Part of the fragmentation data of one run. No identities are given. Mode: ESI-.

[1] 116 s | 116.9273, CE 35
99.925 , 18
116.927 , 100

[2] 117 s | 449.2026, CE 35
59.013 , 2
81.033 , 18
83.049 , 100
96.959 , 3
127.039 , 5
145.050 , 10
233.103 , 33
449.204 , 16

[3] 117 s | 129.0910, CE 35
65.013 , 6
68.904 , 3
110.088 , 3
129.091 , 100

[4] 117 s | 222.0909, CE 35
54.950 , 3
61.987 , 6
62.032 , 3
79.956 , 100
95.951 , 6
96.959 , 91
119.010 , 13
139.017 , 7
156.943 , 13
159.023 , 10
163.001 , 7
178.059 , 3
187.187 , 3
202.031 , 4
203.014 , 9
207.033 , 5
216.001 , 25
222.091 , 19

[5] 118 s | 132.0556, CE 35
63.943 , 6
64.018 , 11
65.013 , 12
67.029 , 56
72.925 , 5
77.013 , 6
81.045 , 14
84.103 , 5
88.018 , 5
90.034 , 5
91.029 , 100
105.045 , 31
132.056 , 87

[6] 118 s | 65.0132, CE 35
64.005 , 2
64.969 , 1
64.978 , 1
65.013 , 100

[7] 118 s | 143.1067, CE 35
81.993 , 1
99.925 , 52
102.017 , 1
103.958 , 1
143.107 , 100

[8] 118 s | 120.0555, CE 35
65.013 , 3
65.997 , 2
69.038 , 2
69.088 , 3
69.100 , 2
71.966 , 2
120.056 , 100

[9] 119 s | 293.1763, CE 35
71.013 , 7
79.956 , 3
83.049 , 2
96.959 , 4
192.115 , 5
220.146 , 34
221.154 , 100
236.105 , 70
249.113 , 2
293.177 , 24

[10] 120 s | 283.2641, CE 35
239.165 , 1
283.264 , 100

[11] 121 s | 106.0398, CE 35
54.018 , 1
59.995 , 1
60.948 , 1
64.018 , 11
65.013 , 15
79.029 , 1
83.034 , 1
97.055 , 1
106.040 , 100

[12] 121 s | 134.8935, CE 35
50.925 , 1
61.994 , 2
72.031 , 2
92.024 , 2
93.033 , 3
99.925 , 4
107.049 , 3
134.894 , 100

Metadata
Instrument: Q Exactive
Run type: pooled QC
Method: HILIC negative mode DDA
Run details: material: Marine particulate matter; chromatography: HILIC; SeQuant ZIC- pHILIC (150 x 2.1mm,5um)
Data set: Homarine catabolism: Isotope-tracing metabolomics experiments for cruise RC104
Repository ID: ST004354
